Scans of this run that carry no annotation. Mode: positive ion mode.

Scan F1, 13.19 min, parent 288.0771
|m/z|relative abundance|
|-----|-----|
|202.109|1000|
|123.117|440|
|228.051|351|
|143.095|240|
|245.152|222|
|145.051|208|
|284.182|181|
|216.123|172|
|243.146|160|
|203.112|139|
|184.135|131|
|284.686|124|
|250.158|90|
|285.182|90|
|193.139|82|
|81.071|81|
|213.159|75|
|228.121|75|
|227.135|73|
|162.075|70|
|124.123|69|
|190.127|68|

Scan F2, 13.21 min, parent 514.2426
|m/z|relative abundance|
|-----|-----|
|478.227|1000|
|422.158|306|
|435.168|268|
|496.230|231|
|407.185|107|
|379.102|68|
|440.175|68|
|381.185|57|
|436.180|53|
|379.119|44|
|380.170|38|
|392.183|23|
|352.179|22|
|453.181|21|

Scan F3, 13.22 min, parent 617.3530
|m/z|relative abundance|
|-----|-----|
|581.375|1000|
|617.356|365|
|581.404|238|
|367.254|130|
|403.236|66|
|166.160|60|
|513.211|37|
|216.130|27|
|367.279|25|

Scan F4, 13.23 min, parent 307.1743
|m/z|relative abundance|
|-----|-----|
|271.156|1000|
|289.168|804|
|171.101|133|
|133.088|84|
|241.141|62|
|143.098|54|
|217.137|52|
|245.151|49|
|144.067|43|
|202.114|43|
|166.090|41|
|137.080|40|
|265.197|36|
|202.102|32|
|232.137|27|
|217.092|26|
|135.082|26|
|210.074|26|
|193.136|25|
|302.185|23|
|145.047|21|
|83.050|20|

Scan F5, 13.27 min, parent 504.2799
|m/z|relative abundance|
|-----|-----|
|504.280|1000|
|404.190|165|
|290.160|156|
|260.152|113|
|364.159|78|
|220.119|25|
|316.182|15|
|123.115|12|
|360.168|11|
|257.209|11|
|202.106|11|
|346.178|10|
|284.136|9|
|342.232|8|
|486.258|8|
|159.064|8|
|281.058|7|
|486.216|7|
|328.214|6|
|250.127|6|
|346.112|6|
|250.144|5|

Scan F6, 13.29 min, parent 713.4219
|m/z|relative abundance|
|-----|-----|
|713.422|1000|
|216.123|305|
|499.303|218|
|298.203|212|
|581.382|23|
|285.180|20|
|159.065|17|
|459.283|16|
|123.116|15|
|242.144|14|
|166.161|13|
|416.230|13|
|525.319|10|
|538.324|10|
|84.084|6|

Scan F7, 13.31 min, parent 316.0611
|m/z|relative abundance|
|-----|-----|
|286.053|1000|
|316.058|547|
|202.110|206|
|242.020|200|
|198.031|182|
|123.117|181|
|298.122|128|
|243.026|128|
|298.064|86|
|146.059|79|
|154.074|69|
|224.025|68|
|81.068|63|
|196.021|63|
|214.032|57|
|176.087|50|
|298.050|48|
|243.148|46|
|203.115|46|
|280.088|41|
|143.092|38|
|228.123|37|

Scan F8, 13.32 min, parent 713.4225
|m/z|relative abundance|
|-----|-----|
|713.421|1000|
|216.123|284|
|499.299|268|
|298.202|228|
|285.182|27|
|581.379|19|
|242.137|16|
|123.117|16|
|202.109|14|
|324.217|11|
|367.264|11|
|166.160|9|
|711.114|7|
|416.224|7|
|159.061|6|
|538.356|6|

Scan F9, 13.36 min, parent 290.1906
|m/z|relative abundance|
|-----|-----|
|245.127|1000|
|202.107|359|
|188.127|343|
|258.168|202|
|284.191|154|
|145.051|149|
|243.147|139|
|143.095|138|
|123.115|135|
|188.168|118|
|188.138|110|
|244.043|105|
|228.116|102|
|249.040|101|
|244.131|95|
|254.174|95|
|216.127|89|
|190.130|84|
|184.133|73|
|201.108|67|
|271.197|67|
|254.188|65|

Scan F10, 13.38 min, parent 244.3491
|m/z|relative abundance|
|-----|-----|
|153.066|1000|
|226.137|975|
|198.121|532|
|125.073|387|
|212.098|189|
|209.114|188|
|91.056|82|
|203.077|62|
|69.072|36|

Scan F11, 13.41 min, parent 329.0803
|m/z|relative abundance|
|-----|-----|
|283.075|1000|
|329.082|574|
|202.105|131|
|301.095|70|
|302.196|45|
|282.220|43|
|123.118|38|
|143.090|38|
|169.102|37|
|243.141|36|
|311.135|30|
|311.157|30|
|293.140|30|
|293.154|30|
|265.138|28|
|177.117|23|

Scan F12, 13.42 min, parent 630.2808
|m/z|relative abundance|
|-----|-----|
|264.103|1000|
|340.049|160|
|283.074|65|
|534.207|57|
|538.157|49|
|299.045|48|
|345.049|43|
|368.075|41|
|538.188|39|
|386.074|27|
|612.191|23|
|248.997|23|
|297.044|21|

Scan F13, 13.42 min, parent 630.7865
|m/z|relative abundance|
|-----|-----|
|264.101|1000|
|387.071|333|
|265.103|124|
|340.055|81|
|539.177|71|
|341.060|63|
|386.066|53|
|340.038|50|
|613.127|43|
|341.070|40|
|283.077|37|
|345.055|33|
|543.173|31|
|341.039|24|
|341.053|24|
|613.176|22|
|535.207|20|

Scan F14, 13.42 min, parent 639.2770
|m/z|relative abundance|
|-----|-----|
|302.054|1000|
|273.091|618|
|153.064|244|
|244.123|176|
|245.122|134|
|261.967|97|
|303.057|71|
|303.044|58|
|452.103|57|
|244.107|53|
|395.031|53|
|639.269|50|
|301.036|46|
|303.078|35|
|153.084|33|
|218.054|29|
|201.135|28|
|245.138|27|

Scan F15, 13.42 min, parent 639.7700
|m/z|relative abundance|
|-----|-----|
|302.054|1000|
|304.052|681|
|273.086|654|
|153.066|496|
|244.124|313|
|274.090|280|
|303.061|257|
|396.018|231|
|245.133|149|
|245.120|91|
|545.159|74|
|245.151|66|
|301.052|55|
|299.053|55|
|125.076|53|
|396.038|42|
|125.071|24|
|396.057|21|

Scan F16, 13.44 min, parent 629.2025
|m/z|relative abundance|
|-----|-----|
|367.072|1000|
|385.079|940|
|629.205|721|
|533.212|617|
|611.184|171|
|403.091|98|
|339.020|79|
|611.218|78|
|349.066|78|
|611.241|73|
|551.210|61|
|321.079|45|
|245.129|41|
|344.050|29|
|283.083|27|
|515.221|26|
|543.129|21|
|533.172|21|
|514.190|21|
|513.221|21|

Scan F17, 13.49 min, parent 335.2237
|m/z|relative abundance|
|-----|-----|
|207.069|1000|
|202.106|886|
|335.221|856|
|289.096|372|
|123.117|368|
|318.196|351|
|284.187|326|
|133.087|316|
|319.187|313|
|243.147|307|
|299.047|276|
|245.147|272|
|317.053|258|
|145.048|224|
|143.094|216|
|227.138|216|
|289.184|201|
|271.169|195|
|317.169|191|
|184.136|190|
|269.160|159|
|81.072|155|

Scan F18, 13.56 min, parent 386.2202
|m/z|relative abundance|
|-----|-----|
|202.108|1000|
|172.133|803|
|123.118|556|
|245.153|403|
|284.184|352|
|143.093|321|
|250.157|311|
|284.687|297|
|216.117|279|
|285.181|271|
|340.054|245|
|145.049|230|
|124.123|208|
|326.143|180|
|184.133|165|
|378.918|162|
|282.057|151|
|279.162|148|
|341.232|143|
|327.221|140|
|322.021|139|
|227.146|125|

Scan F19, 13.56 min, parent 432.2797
|m/z|relative abundance|
|-----|-----|
|216.124|1000|
|218.129|943|
|217.127|910|
|123.117|85|
|159.065|67|
|300.210|49|
|124.121|46|
|244.145|43|
|176.090|40|
|160.069|39|
|161.070|35|
|414.126|32|
|243.142|32|
|242.136|26|
|298.201|26|
|177.097|25|

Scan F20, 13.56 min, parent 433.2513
|m/z|relative abundance|
|-----|-----|
|433.254|1000|
|217.127|212|
|218.129|170|
|219.130|105|
|216.126|96|
|245.033|77|
|415.126|69|
|415.139|38|
|244.150|28|
|160.074|20|
|396.962|19|
|123.118|18|
|158.992|18|
|124.118|16|
|227.016|16|
|301.213|15|
|299.204|14|
|159.058|14|
|245.149|13|
|162.072|12|
|156.976|12|
|161.073|10|

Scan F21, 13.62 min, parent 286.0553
|m/z|relative abundance|
|-----|-----|
|245.030|1000|
|227.021|280|
|286.059|124|
|158.995|122|
|156.982|112|
|268.117|104|
|263.044|103|
|202.108|91|
|170.993|76|
|245.145|58|
|199.029|51|
|226.060|47|
|163.078|36|
|156.974|31|
|123.115|29|
|216.117|28|
|269.132|26|
|123.124|22|
|251.123|20|
|250.118|20|

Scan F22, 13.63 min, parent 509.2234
|m/z|relative abundance|
|-----|-----|
|321.133|1000|
|375.150|640|
|509.219|490|
|491.099|236|
|376.180|198|
|320.007|117|
|376.199|83|
|321.014|82|
|473.076|79|
|430.250|60|
|271.104|54|
|211.082|47|
|235.106|43|
|319.990|32|
|389.193|28|
|377.174|28|
|229.090|27|
|339.046|26|
|320.995|26|
|297.123|25|
|247.166|23|
|86.100|22|

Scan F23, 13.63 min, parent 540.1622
|m/z|relative abundance|
|-----|-----|
|406.094|1000|
|302.044|520|
|260.034|430|
|303.051|121|
|242.032|108|
|388.093|88|
|316.053|87|
|243.034|86|
|388.073|86|
|298.045|81|
|346.061|59|
|284.026|56|
|358.070|54|
|198.037|54|
|314.050|49|
|310.051|49|
|480.076|44|
|272.033|39|
|338.050|34|
|370.081|31|
|346.089|30|
|344.044|30|

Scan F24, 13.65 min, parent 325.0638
|m/z|relative abundance|
|-----|-----|
|279.058|1000|
|284.034|556|
|266.025|254|
|243.031|221|
|233.082|164|
|238.028|159|
|251.044|81|
|202.106|73|
|279.116|69|
|297.072|63|
|256.039|61|
|216.123|58|
|143.094|49|
|209.998|48|
|245.161|47|
|302.036|44|
|307.123|43|
|123.117|43|
|225.018|36|
|251.087|35|
|193.131|31|
|302.065|30|

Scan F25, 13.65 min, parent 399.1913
|m/z|relative abundance|
|-----|-----|
|399.186|1000|
|381.175|394|
|211.090|279|
|193.071|37|
|229.098|10|

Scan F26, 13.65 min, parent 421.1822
|m/z|relative abundance|
|-----|-----|
|383.166|1000|
|401.175|972|
|233.076|147|
|171.103|37|
|355.172|35|
|215.064|21|
|365.164|20|

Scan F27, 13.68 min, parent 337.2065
|m/z|relative abundance|
|-----|-----|
|202.106|1000|
|216.124|468|
|123.116|392|
|143.095|330|
|284.178|280|
|228.125|254|
|261.831|243|
|145.053|240|
|319.214|216|
|256.156|193|
|313.204|177|
|159.072|168|
|233.072|150|
|245.141|137|
|324.220|135|
|190.127|120|
|227.135|119|
|250.153|112|
|245.161|104|
|285.188|99|
|229.129|95|
|302.196|94|

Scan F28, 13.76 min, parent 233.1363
|m/z|relative abundance|
|-----|-----|
|233.137|1000|
|186.994|299|
|215.127|155|
|140.989|120|
|215.031|117|
|129.072|115|
|75.029|113|
|128.943|105|
|141.961|86|
|140.963|80|
|192.018|59|
|215.099|50|
|128.952|48|
|191.946|47|
|171.082|44|
|163.946|43|
|187.020|35|
|187.033|35|
|187.083|35|
|146.006|31|
|215.142|25|
|176.936|22|

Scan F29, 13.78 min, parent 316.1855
|m/z|relative abundance|
|-----|-----|
|202.114|1000|
|154.074|390|
|298.117|375|
|123.117|338|
|216.125|335|
|165.074|271|
|299.150|234|
|135.082|198|
|245.151|184|
|147.065|178|
|228.051|167|
|143.094|159|
|198.033|147|
|184.167|129|
|129.055|127|
|270.116|124|
|298.155|114|
|162.082|114|
|184.131|110|
|179.082|103|
|203.106|100|
|246.164|94|

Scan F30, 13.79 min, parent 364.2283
|m/z|relative abundance|
|-----|-----|
|202.110|1000|
|346.220|579|
|143.095|551|
|193.139|536|
|216.121|531|
|238.152|519|
|250.156|497|
|257.160|459|
|185.140|423|
|284.694|420|
|261.082|382|
|251.143|355|
|123.121|342|
|284.184|336|
|184.137|321|
|133.083|302|
|203.111|284|
|215.126|274|
|89.058|270|
|324.224|269|
|285.184|252|
|159.077|251|

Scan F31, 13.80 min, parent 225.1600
|m/z|relative abundance|
|-----|-----|
|225.161|1000|
|207.149|106|
|209.032|93|
|179.064|73|
|197.164|67|
|123.004|62|
|207.100|52|
|151.035|46|
|183.111|46|
|197.079|33|
|184.049|29|
|165.136|27|
|183.097|25|
|177.141|23|
|183.962|22|
|179.035|18|
|136.939|18|
|138.973|17|
|151.077|16|
|184.000|15|
|150.999|12|
|200.041|11|

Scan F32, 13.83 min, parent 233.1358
|m/z|relative abundance|
|-----|-----|
|233.135|1000|
|186.994|207|
|75.029|125|
|128.952|121|
|192.007|88|
|141.958|74|
|215.036|73|
|215.122|68|
|140.989|58|
|129.072|52|
|158.969|51|
|146.003|38|
|187.032|36|
|176.985|35|
|197.145|33|
|215.071|31|
|157.100|30|
|142.999|27|
|113.966|23|
|171.968|22|
|187.151|22|
|145.954|19|

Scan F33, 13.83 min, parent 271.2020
|m/z|relative abundance|
|-----|-----|
|271.199|1000|
|253.099|120|
|229.218|119|
|253.144|84|
|229.090|79|
|174.154|69|
|70.067|65|
|169.134|54|
|211.093|43|
|183.048|37|
|181.033|31|
|179.106|24|
|253.168|21|
|235.134|20|
|213.084|19|
|199.194|18|
|183.006|18|
|109.103|17|
|188.987|16|
|139.114|15|
|97.070|13|
|253.078|10|

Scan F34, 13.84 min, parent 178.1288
|m/z|relative abundance|
|-----|-----|
|178.131|1000|
|89.061|325|
|90.065|300|
|61.031|133|
|62.035|47|
|160.121|35|
|132.090|28|
|150.024|25|
|159.979|23|
|160.047|23|
|59.051|16|
|150.096|15|
|116.963|13|
|143.091|11|
|60.057|10|
|132.043|10|
|135.082|9|
|145.983|7|
|132.055|7|

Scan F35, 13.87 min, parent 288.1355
|m/z|relative abundance|
|-----|-----|
|195.076|1000|
|288.136|543|
|202.104|302|
|123.118|199|
|270.244|131|
|175.122|131|
|81.073|112|
|227.141|91|
|153.065|82|
|203.109|79|
|243.151|77|
|125.070|65|
|270.182|63|
|228.123|62|
|253.147|61|
|250.149|61|
|245.157|60|
|174.056|58|
|130.071|57|
|247.023|56|
|195.952|54|
|188.985|53|

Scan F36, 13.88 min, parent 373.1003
|m/z|relative abundance|
|-----|-----|
|357.070|1000|
|268.997|564|
|267.001|102|
|267.999|90|
|355.065|71|
|73.048|56|
|341.052|47|
|287.011|46|
|202.105|40|
|283.049|40|
|337.059|38|
|373.096|35|
|356.087|34|
|267.011|34|
|172.091|31|
|337.214|22|
|282.054|20|

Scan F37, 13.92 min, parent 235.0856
|m/z|relative abundance|
|-----|-----|
|235.086|1000|
|217.193|115|
|191.187|24|
|175.152|23|
|159.975|22|
|207.101|22|
|179.111|21|
|206.082|16|
|190.121|15|
|157.098|14|
|217.114|13|
|163.898|13|
|189.986|11|
|218.113|11|
|207.091|10|
|177.173|10|
|188.987|10|
|217.152|9|
|189.998|9|
|179.092|8|
|161.129|8|
|153.136|8|

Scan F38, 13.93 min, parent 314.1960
|m/z|relative abundance|
|-----|-----|
|314.193|1000|
|216.122|573|
|202.107|407|
|162.053|315|
|174.071|295|
|123.116|197|
|120.086|184|
|143.093|182|
|168.103|169|
|58.068|149|
|241.154|135|
|196.878|122|
|268.003|107|
|124.040|97|
|202.123|93|
|67.058|71|
|229.045|66|
|92.063|62|
|190.126|60|
|81.067|59|
|296.094|58|
|156.072|54|

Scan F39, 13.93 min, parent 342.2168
|m/z|relative abundance|
|-----|-----|
|202.106|1000|
|342.221|610|
|258.174|420|
|123.117|351|
|143.096|322|
|256.828|257|
|243.150|224|
|285.186|195|
|190.126|188|
|245.146|168|
|203.108|150|
|145.056|146|
|216.134|135|
|172.134|134|
|324.146|122|
|244.140|122|
|271.181|121|
|301.075|118|
|284.186|117|
|228.123|113|
|257.159|107|
|81.072|104|

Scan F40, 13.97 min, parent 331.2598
|m/z|relative abundance|
|-----|-----|
|331.259|1000|
|285.091|116|
|270.207|116|
|88.076|76|
|226.178|35|
|313.243|35|
|285.110|32|
|314.231|31|
|313.265|30|
|180.177|25|
|202.108|16|
|313.037|16|
|252.197|12|
|313.231|10|
|123.114|10|
|254.042|9|
|232.128|9|
|211.062|8|
|208.162|8|
|290.058|7|
|198.183|6|
|156.098|5|

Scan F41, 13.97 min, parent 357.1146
|m/z|relative abundance|
|-----|-----|
|339.102|1000|
|181.025|164|
|202.105|76|
|215.012|58|
|269.126|51|
|250.155|50|
|246.137|45|
|346.153|38|
|143.095|35|
|159.086|34|
|311.114|32|
|227.138|30|
|312.065|28|
|329.218|25|
|145.049|25|
|258.169|23|
|345.238|22|
|184.133|21|

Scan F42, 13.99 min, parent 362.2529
|m/z|relative abundance|
|-----|-----|
|220.119|1000|
|362.257|609|
|202.105|311|
|344.175|226|
|291.193|156|
|245.164|143|
|285.180|137|
|316.118|135|
|143.094|122|
|243.145|119|
|344.200|104|
|159.062|102|
|123.119|96|
|302.216|79|
|291.180|78|
|88.077|76|
|324.224|73|
|272.087|67|
|270.106|67|
|250.086|64|
|227.129|61|
|198.032|57|

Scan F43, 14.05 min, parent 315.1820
|m/z|relative abundance|
|-----|-----|
|315.183|1000|
|202.114|407|
|123.117|110|
|228.123|99|
|223.064|96|
|120.059|87|
|297.132|77|
|207.029|71|
|281.039|67|
|245.153|67|
|143.093|66|
|227.241|62|
|145.046|62|
|170.116|62|
|297.219|60|
|297.113|59|
|156.100|54|
|230.032|52|
|81.071|47|
|156.177|47|
|243.145|44|
|193.139|43|

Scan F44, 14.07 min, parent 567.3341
|m/z|relative abundance|
|-----|-----|
|485.280|1000|
|284.185|250|
|285.182|199|
|89.060|169|
|133.087|121|
|511.304|79|
|565.511|73|
|402.219|70|
|177.112|64|
|423.318|63|
|283.172|59|
|123.119|53|
|243.125|48|
|565.579|47|
|239.150|44|
|155.067|44|
|375.196|42|
|87.046|41|

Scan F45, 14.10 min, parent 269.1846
|m/z|relative abundance|
|-----|-----|
|269.183|1000|
|251.140|169|
|223.061|68|
|251.189|58|
|233.117|51|
|251.168|47|
|195.109|34|
|228.146|30|
|233.174|24|
|227.085|23|
|121.064|22|
|213.120|21|
|153.095|21|
|149.076|21|
|233.156|21|
|113.058|21|
|177.094|21|
|202.107|20|
|215.116|19|
|187.147|19|
|131.067|19|
|205.174|16|

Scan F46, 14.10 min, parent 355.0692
|m/z|relative abundance|
|-----|-----|
|355.072|1000|
|267.002|512|
|145.047|87|
|202.106|82|
|73.050|75|
|310.234|66|
|337.258|35|
|327.183|35|
|309.166|34|
|263.172|31|
|165.091|25|
|291.003|25|
|284.199|24|
|283.220|24|
|281.186|24|
|268.984|24|
|263.129|24|
|229.018|22|
|228.125|22|
|184.133|20|
|337.111|18|
|145.055|12|

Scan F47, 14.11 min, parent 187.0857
|m/z|relative abundance|
|-----|-----|
|187.087|1000|
|141.958|422|
|128.951|253|
|145.953|175|
|140.987|100|
|98.977|78|
|171.970|78|
|171.081|72|
|130.942|68|
|159.044|67|
|116.951|48|
|101.966|44|
|97.969|41|
|141.090|40|
|155.103|31|
|117.959|30|
|113.965|29|
|131.950|28|
|169.089|26|
|95.090|24|
|96.963|22|
|139.114|22|

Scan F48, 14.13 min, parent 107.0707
|m/z|relative abundance|
|-----|-----|
|61.032|1000|
|89.062|144|
|79.058|29|
|61.068|22|

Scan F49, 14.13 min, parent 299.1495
|m/z|relative abundance|
|-----|-----|
|283.054|1000|
|135.083|641|
|129.054|418|
|165.077|389|
|257.244|347|
|202.107|262|
|299.150|225|
|281.050|182|
|116.069|163|
|69.037|162|
|147.062|144|
|87.047|141|
|162.069|110|
|240.087|101|
|156.101|81|
|107.081|67|
|214.076|63|
|86.099|60|
|147.077|53|
|143.093|52|
|253.134|52|
|85.029|40|

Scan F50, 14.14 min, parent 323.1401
|m/z|relative abundance|
|-----|-----|
|130.064|1000|
|147.067|335|
|148.039|300|
|302.198|296|
|202.107|278|
|311.212|165|
|155.082|164|
|305.194|149|
|311.709|135|
|188.016|128|
|287.204|115|
|123.116|94|
|305.161|89|
|160.077|86|
|245.149|80|
|131.066|78|
|145.051|72|
|143.092|66|
|277.106|64|
|224.132|64|
|146.055|62|
|313.210|60|

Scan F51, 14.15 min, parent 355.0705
|m/z|relative abundance|
|-----|-----|
|355.068|1000|
|266.996|577|
|73.049|64|
|282.208|59|
|143.096|50|
|281.051|35|
|123.115|35|
|263.166|34|
|253.091|33|
|229.139|32|
|337.175|26|
|236.054|21|
|202.109|20|
|201.092|20|
|324.223|19|
|133.068|16|
|81.074|13|

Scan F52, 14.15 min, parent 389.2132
|m/z|relative abundance|
|-----|-----|
|389.217|1000|
|301.089|616|
|223.062|577|
|356.059|504|
|229.077|478|
|372.197|427|
|172.005|382|
|211.061|329|
|356.086|273|
|257.106|239|
|351.178|226|
|222.106|215|
|301.078|209|
|371.159|186|
|202.107|171|
|372.083|139|
|371.223|139|
|281.042|121|
|89.062|114|
|223.051|112|
|123.117|107|
|371.200|93|

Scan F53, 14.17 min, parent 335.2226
|m/z|relative abundance|
|-----|-----|
|271.203|1000|
|207.069|915|
|317.209|890|
|202.110|606|
|289.213|588|
|319.204|416|
|247.141|411|
|253.195|409|
|201.164|379|
|317.162|367|
|123.117|363|
|299.199|356|
|293.183|321|
|300.167|285|
|142.162|270|
|165.095|241|
|187.155|236|
|261.157|233|
|307.104|216|
|211.141|179|
|299.020|178|
|289.065|175|

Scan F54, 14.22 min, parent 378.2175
|m/z|relative abundance|
|-----|-----|
|224.126|1000|
|202.109|912|
|360.204|687|
|284.188|641|
|343.179|615|
|360.135|510|
|378.221|421|
|317.075|399|
|360.083|354|
|360.262|354|
|177.081|347|
|123.115|335|
|318.214|333|
|184.136|314|
|190.128|267|
|337.091|247|
|324.219|242|
|320.186|240|
|177.093|238|
|306.173|235|
|243.150|233|
|227.169|225|

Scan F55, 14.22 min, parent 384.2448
|m/z|relative abundance|
|-----|-----|
|384.250|1000|
|202.111|875|
|123.117|562|
|312.874|473|
|250.157|336|
|216.120|324|
|285.185|286|
|143.096|255|
|284.180|254|
|284.688|220|
|286.275|208|
|162.078|154|
|369.244|129|
|286.186|127|
|242.142|117|
|245.154|116|
|327.211|110|
|190.132|100|
|285.193|95|
|370.258|93|
|369.228|93|
|367.269|93|

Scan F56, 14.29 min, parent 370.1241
|m/z|relative abundance|
|-----|-----|
|329.105|1000|
|281.082|574|
|283.101|266|
|202.110|241|
|211.181|209|
|311.120|201|
|283.089|198|
|227.032|189|
|225.018|144|
|285.114|124|
|154.089|119|
|302.201|115|
|309.101|110|
|260.018|107|
|285.188|99|
|282.150|99|
|143.097|97|
|299.120|89|
|257.139|89|
|295.066|89|
|324.115|86|
|347.114|82|

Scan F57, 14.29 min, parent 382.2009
|m/z|relative abundance|
|-----|-----|
|295.152|1000|
|382.197|860|
|202.107|252|
|346.148|250|
|364.182|233|
|123.115|203|
|360.168|196|
|122.054|196|
|266.028|183|
|341.118|177|
|313.164|160|
|275.143|149|
|347.169|148|
|203.124|147|
|228.183|137|
|302.207|135|
|216.120|120|
|267.145|118|
|284.193|110|
|218.145|102|
|202.124|98|
|245.156|94|

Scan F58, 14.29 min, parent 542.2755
|m/z|relative abundance|
|-----|-----|
|506.252|1000|
|450.188|451|
|524.280|130|
|449.176|118|
|421.186|94|
|468.206|91|
|542.277|86|
|449.196|81|
|524.256|73|
|393.114|69|
|463.198|66|
|394.134|55|
|467.192|52|
|227.181|41|
|393.129|35|
|524.237|31|
|366.169|28|
|366.188|24|
|468.230|21|

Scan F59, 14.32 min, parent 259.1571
|m/z|relative abundance|
|-----|-----|
|259.155|1000|
|185.118|297|
|189.128|241|
|241.145|191|
|139.112|115|
|213.022|65|
|225.160|45|
|175.112|43|
|127.040|36|
|198.148|36|
|121.101|30|
|241.088|25|
|141.105|22|
|129.058|19|
|147.121|19|
|149.097|18|
|231.143|17|
|153.126|16|
|223.134|16|
|203.137|15|
|167.103|15|
|205.122|15|

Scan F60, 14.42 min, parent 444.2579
|m/z|relative abundance|
|-----|-----|
|444.252|1000|
|216.122|252|
|230.140|207|
|426.219|42|
|214.122|39|
|312.226|36|
|408.252|35|
|123.117|27|
|168.170|26|
|215.107|26|
|202.104|25|
|176.102|23|
|173.081|17|
|298.213|15|
|266.996|14|
|227.165|13|

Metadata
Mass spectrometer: TripleTOF 5600
Preparation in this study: Cell-free supernatant lyophilized, extracted with cold acetone, resuspended in water:acetonitrile 95:5. Phenyl-Hexyl nanoLC, TripleTOF 5600+ ESI positive, data-dependent acquisition.
Sample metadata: run type: pooled QC; method: TripleTOF 5600+ positive, Phenyl-Hexyl nanoLC
Study: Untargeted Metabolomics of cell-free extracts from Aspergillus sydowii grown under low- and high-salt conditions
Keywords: untargeted metabolomics, exometabolome, aspergillus
